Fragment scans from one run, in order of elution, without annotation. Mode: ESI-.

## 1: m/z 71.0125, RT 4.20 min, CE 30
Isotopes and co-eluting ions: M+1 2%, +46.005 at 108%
|mz|I|
|:-:|:-:|
|53.002|11|
|68.997|4|
|71.013|100|

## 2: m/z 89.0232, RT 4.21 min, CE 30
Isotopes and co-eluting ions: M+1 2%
|mz|I|
|:-:|:-:|
|50.571|2|
|59.013|14|
|64.408|2|
|68.718|2|
|71.013|9|
|76.620|2|
|89.023|100|

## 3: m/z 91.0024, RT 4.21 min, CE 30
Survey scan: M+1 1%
|mz|I|
|:-:|:-:|
|63.918|100|
|70.842|92|
|75.137|92|

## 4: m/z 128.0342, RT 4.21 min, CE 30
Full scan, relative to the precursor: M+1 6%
|mz|I|
|:-:|:-:|
|82.028|2|
|128.034|100|

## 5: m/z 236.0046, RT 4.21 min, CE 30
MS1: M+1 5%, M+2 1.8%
|mz|I|
|:-:|:-:|
|61.987|100|
|142.998|10|
|173.008|1|

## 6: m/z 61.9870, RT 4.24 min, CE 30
|mz|I|
|:-:|:-:|
|61.987|100|

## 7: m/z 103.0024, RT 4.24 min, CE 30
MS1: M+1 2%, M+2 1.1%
|mz|I|
|:-:|:-:|
|59.013|100|
|103.002|7|

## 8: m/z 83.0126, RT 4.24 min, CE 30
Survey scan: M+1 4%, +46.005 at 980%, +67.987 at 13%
|mz|I|
|:-:|:-:|
|55.018|75|
|71.013|5|
|83.013|100|

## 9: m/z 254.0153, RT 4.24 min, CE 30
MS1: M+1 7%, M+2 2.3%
|mz|I|
|:-:|:-:|
|61.987|100|

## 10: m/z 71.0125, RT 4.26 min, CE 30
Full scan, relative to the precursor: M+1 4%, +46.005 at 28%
|mz|I|
|:-:|:-:|
|53.002|11|
|68.997|4|
|71.013|100|

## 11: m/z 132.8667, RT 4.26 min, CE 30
|mz|I|
|:-:|:-:|
|71.013|1|
|72.992|2|
|75.007|2|
|115.002|2|
|132.867|100|

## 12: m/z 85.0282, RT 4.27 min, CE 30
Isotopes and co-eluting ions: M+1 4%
|mz|I|
|:-:|:-:|
|55.018|100|
|57.033|57|
|69.085|8|
|85.028|41|

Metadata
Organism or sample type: Arabidopsis thaliana
Mass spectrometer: Thermo Q Exactive HF hybrid Orbitrap
Preparation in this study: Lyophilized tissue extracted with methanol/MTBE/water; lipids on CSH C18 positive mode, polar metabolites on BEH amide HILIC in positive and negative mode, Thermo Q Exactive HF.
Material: plant tissue
Method: HILIC amide, negative mode
Data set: Arabidopsis Nit1 knockout metabolomics
Accession: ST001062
